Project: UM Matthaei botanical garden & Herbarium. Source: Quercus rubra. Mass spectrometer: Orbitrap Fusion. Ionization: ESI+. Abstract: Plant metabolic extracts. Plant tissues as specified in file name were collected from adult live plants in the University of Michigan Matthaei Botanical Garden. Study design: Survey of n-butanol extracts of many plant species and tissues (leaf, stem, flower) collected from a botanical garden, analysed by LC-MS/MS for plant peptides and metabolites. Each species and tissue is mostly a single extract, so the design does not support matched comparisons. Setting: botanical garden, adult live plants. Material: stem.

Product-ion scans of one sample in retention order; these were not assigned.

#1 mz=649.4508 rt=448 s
59.0500 48
131.1068 50
177.0884 870
193.1199 310
207.0989 422
223.1303 999
253.1410 555
269.1719 99
299.1826 87
369.2252 56

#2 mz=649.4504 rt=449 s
59.0499 36
131.1069 40
177.0885 899
193.1198 328
207.0991 519
223.1304 999
253.1409 588
269.1718 80
299.1832 88
369.2253 41

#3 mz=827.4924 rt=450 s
184.0735 69
315.1934 32
533.2733 140
535.2893 214
778.4439 22
827.4918 999

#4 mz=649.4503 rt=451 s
131.1070 43
177.0885 999
193.1199 359
207.0991 501
223.1303 950
253.1408 621
269.1719 84
283.1520 65
299.1835 75
369.2244 47

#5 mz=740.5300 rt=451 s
81.0707 29
95.0859 29
111.0443 37
135.1173 43
180.0866 66
184.0735 999
599.5031 199
650.4377 50
722.5195 87
740.5350 412

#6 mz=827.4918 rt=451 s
71.0863 56
136.8469 72
141.1260 62
184.0736 275
369.8377 78
389.4664 84
533.2723 138
535.2889 189
626.8561 77
827.4917 999

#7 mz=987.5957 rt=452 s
275.1994 47
335.2598 165
336.2607 115
529.3936 51
530.3925 95
610.4549 48
659.3566 59
670.5317 44
731.3452 103
987.5862 999

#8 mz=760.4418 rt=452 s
133.0649 68
135.0806 338
173.0967 112
184.0735 999
191.1063 92
325.1801 151
419.2223 46
457.2395 58
670.4188 97
760.4363 57

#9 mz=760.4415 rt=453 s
133.0648 77
135.0806 463
173.0964 128
184.0735 999
185.0773 77
191.1074 107
325.1797 181
457.2402 104
475.2446 60
760.4303 50

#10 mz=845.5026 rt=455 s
184.0728 46
240.8394 41
349.1991 174
476.8180 40
519.2927 254
567.2774 99
665.6304 59
674.0983 51
767.2823 45
845.5012 999

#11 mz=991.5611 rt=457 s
333.2013 7
405.1388 8
519.2928 15
551.2814 12
681.3457 105
697.2142 7
713.3356 125
829.5068 35
893.4874 19
991.5600 999

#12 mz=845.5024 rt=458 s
111.9879 30
126.8365 26
184.0733 83
335.2603 30
349.1983 220
519.2928 136
567.2764 90
665.6370 26
703.3854 26
845.5002 999

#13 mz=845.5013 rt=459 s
82.9196 60
184.0734 123
349.1994 110
519.2952 158
549.4526 58
567.2770 135
662.8187 59
665.6320 82
746.2426 66
845.5013 999

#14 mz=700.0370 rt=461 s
135.0805 57
184.0733 59
558.9037 29
560.9161 40
572.9150 63
590.9265 999
604.9420 341
618.9577 402
622.9514 30
636.9689 208

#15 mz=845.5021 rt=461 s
60.0451 25
184.0732 56
253.1413 28
349.1974 119
519.2927 113
567.2767 143
665.6260 52
701.8099 24
759.4204 28
845.5011 999

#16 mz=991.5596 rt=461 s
82.9325 19
335.1416 22
549.5081 18
602.6295 17
681.3431 105
713.3338 119
746.4229 31
829.5126 39
893.4772 49
991.5595 999

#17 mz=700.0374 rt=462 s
133.0649 135
135.0806 297
191.1069 70
325.1797 122
326.1835 60
572.9137 78
590.9268 999
604.9424 275
618.9581 326
636.9688 214

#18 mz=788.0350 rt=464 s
86.0970 27
184.0736 999
185.0781 105
217.9822 25
273.1867 29
310.0407 21
335.2591 33
434.0629 22
477.2516 27
678.9254 121

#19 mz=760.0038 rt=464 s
184.0734 591
185.0769 61
602.8708 31
604.8509 39
620.8862 28
632.8827 251
650.8935 206
664.9086 155
678.9246 999
696.9356 23

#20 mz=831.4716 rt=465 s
184.0737 118
347.0964 18
368.3049 14
413.1779 19
497.6079 14
575.2321 184
659.3622 103
669.4192 53
746.4321 17
831.4716 999

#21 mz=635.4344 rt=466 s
131.1069 55
163.0728 234
177.0885 999
179.1041 314
193.1199 306
207.0992 394
209.1149 119
223.1304 740
239.1252 145
253.1409 458

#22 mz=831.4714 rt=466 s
170.8449 17
184.0736 152
185.0747 21
313.2727 27
359.1820 17
413.1770 41
535.2847 29
575.2308 146
659.3558 76
831.4714 999

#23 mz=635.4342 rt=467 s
163.0727 225
177.0884 999
179.1040 312
193.1198 304
207.0991 388
209.1148 99
223.1303 793
239.1252 249
253.1408 358
255.1568 65

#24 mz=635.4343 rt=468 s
147.0441 132
163.0392 118
163.0729 186
177.0884 999
179.1042 272
193.1198 297
207.0989 345
223.1303 810
239.1251 359
253.1404 254

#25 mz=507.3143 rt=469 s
57.0707 25
95.0861 27
177.0884 606
207.0991 999
223.1302 67
253.1408 465
283.1515 481
301.1614 39
329.1933 160
507.3119 85

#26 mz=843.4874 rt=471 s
184.0736 65
347.1821 79
413.1771 72
519.2927 364
565.2609 98
578.3066 80
691.4029 999
797.4448 125
825.4700 64
843.4851 999

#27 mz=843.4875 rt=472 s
184.0732 62
313.2881 43
347.1849 74
373.0466 44
519.2930 190
565.2662 96
691.4019 360
757.4381 66
797.4440 75
843.4830 999

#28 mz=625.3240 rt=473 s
119.0859 39
135.0806 35
145.1015 44
173.0965 28
191.1063 39
201.0908 34
291.1961 67
445.1859 32
475.1979 999
477.2142 114

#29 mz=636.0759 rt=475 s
177.0885 748
179.1040 271
184.0735 476
207.0994 351
223.1301 678
239.1253 223
253.1409 364
512.9501 999
544.9752 256
558.9940 238

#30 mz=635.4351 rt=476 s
147.0443 199
163.0728 206
177.0885 930
179.1042 329
193.1199 379
207.0991 469
223.1304 999
239.1252 174
253.1409 606
471.3385 293

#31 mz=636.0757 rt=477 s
163.0730 225
177.0885 999
179.1043 295
184.0734 420
193.1200 336
207.0992 428
223.1304 925
224.1338 275
253.1407 560
512.9490 284

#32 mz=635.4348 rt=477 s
163.0728 218
177.0884 969
179.1041 345
193.1198 346
207.0990 463
209.1148 126
223.1303 999
239.1250 224
253.1408 533
471.3381 116

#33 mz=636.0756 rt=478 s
163.0728 223
177.0885 999
179.1040 301
184.0735 307
193.1197 341
207.0992 411
223.1303 974
224.1336 257
239.1253 203
253.1407 481

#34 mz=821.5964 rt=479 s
59.0500 43
131.1070 59
177.0884 600
193.1198 999
207.0991 56
209.1509 121
223.1303 576
239.1617 186
267.1575 38
309.2034 43

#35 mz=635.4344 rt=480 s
131.1069 57
163.0727 229
177.0885 999
179.1040 298
193.1198 333
207.0991 459
209.1147 97
223.1303 862
239.1251 171
253.1409 368

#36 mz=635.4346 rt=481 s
131.1067 60
163.0727 204
177.0885 999
179.1042 276
193.1199 332
207.0991 435
209.1147 112
223.1303 782
239.1254 153
253.1408 333

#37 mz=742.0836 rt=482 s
184.0735 368
590.9271 867
592.9255 87
599.5024 91
600.5067 997
601.5161 999
604.9445 262
618.9567 411
636.9713 203
650.9847 108

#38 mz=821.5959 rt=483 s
59.0500 50
131.1068 64
177.0884 624
193.1198 999
207.0992 53
209.1512 110
223.1303 635
239.1615 178
253.1406 30
309.2029 52

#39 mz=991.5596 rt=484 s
347.0949 344
363.0898 254
547.2361 234
681.3463 670
740.3584 316
753.3665 318
824.4530 251
853.4551 216
973.5497 696
991.5585 999

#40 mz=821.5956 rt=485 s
59.0499 38
131.1071 60
177.0884 646
193.1198 999
207.0991 56
209.1510 114
223.1303 594
239.1616 179
267.1567 41
309.2027 60

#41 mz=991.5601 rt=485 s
347.0952 270
363.0896 251
681.3451 626
753.3662 421
809.4283 306
863.4755 301
864.4841 482
905.4857 304
973.5490 510
991.5579 999

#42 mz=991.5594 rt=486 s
347.0951 111
363.0897 95
681.3453 384
753.3666 154
809.4305 126
863.4772 135
864.4842 189
905.4870 999
973.5499 292
991.5571 524

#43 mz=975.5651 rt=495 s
347.0952 12
405.1385 10
519.2923 18
535.2872 11
681.3458 156
697.3403 104
813.5130 35
975.5651 999

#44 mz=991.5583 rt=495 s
347.0917 24
587.2321 84
681.3452 103
703.3926 28
865.4552 999
905.4895 115
945.5070 29
973.5410 48
991.5449 429

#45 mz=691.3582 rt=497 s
177.0884 103
193.1201 60
207.0987 23
223.1302 72
233.0907 40
481.2566 236
499.2665 33
561.2242 32
635.2972 45
691.3574 999

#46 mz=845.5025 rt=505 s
439.1898 50
519.2939 462
591.3148 99
665.6287 84
689.4145 45
717.4182 999
757.4501 155
759.4258 172
827.4995 112
845.5018 628

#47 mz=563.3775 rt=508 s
59.0498 30
177.0884 999
193.1199 105
207.0990 971
223.1302 461
253.1407 679
283.1513 212
299.1820 56
329.1931 218
369.2259 52

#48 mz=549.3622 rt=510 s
163.0727 336
177.0885 999
207.0989 955
223.1310 330
239.1249 250
253.1407 719
269.1358 201
315.1780 149
335.1480 165
335.1906 183

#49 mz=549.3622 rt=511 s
163.0728 274
177.0885 945
207.0988 999
209.1153 137
223.1301 458
239.1247 199
253.1405 899
269.1357 167
335.1454 197
335.1854 107

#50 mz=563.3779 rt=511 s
177.0884 999
193.1201 112
207.0990 921
223.1302 440
253.1408 659
283.1512 217
299.1818 67
329.1935 239
335.1477 56
369.2249 56

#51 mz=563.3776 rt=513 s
177.0884 999
193.1195 126
207.0991 997
223.1302 463
253.1409 751
283.1515 211
299.1828 53
329.1935 210
335.1569 81
369.2249 66

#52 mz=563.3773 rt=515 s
177.0884 909
193.1199 111
207.0991 999
223.1302 537
253.1408 759
283.1510 295
299.1826 57
329.1925 202
335.1828 115
369.2248 36

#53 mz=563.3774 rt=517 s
177.0884 999
193.1198 122
207.0991 945
223.1305 484
253.1407 749
283.1516 209
299.1823 54
329.1936 228
335.1538 74
335.1972 97

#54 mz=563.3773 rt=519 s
131.1065 63
177.0885 963
193.1197 97
207.0991 999
223.1303 476
253.1408 877
283.1531 214
299.1829 67
329.1932 216
335.1727 178

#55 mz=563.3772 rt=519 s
177.0885 999
193.1198 137
207.0990 934
223.1300 559
253.1408 817
283.1501 258
299.1814 73
329.1928 180
335.1530 93
335.1969 145
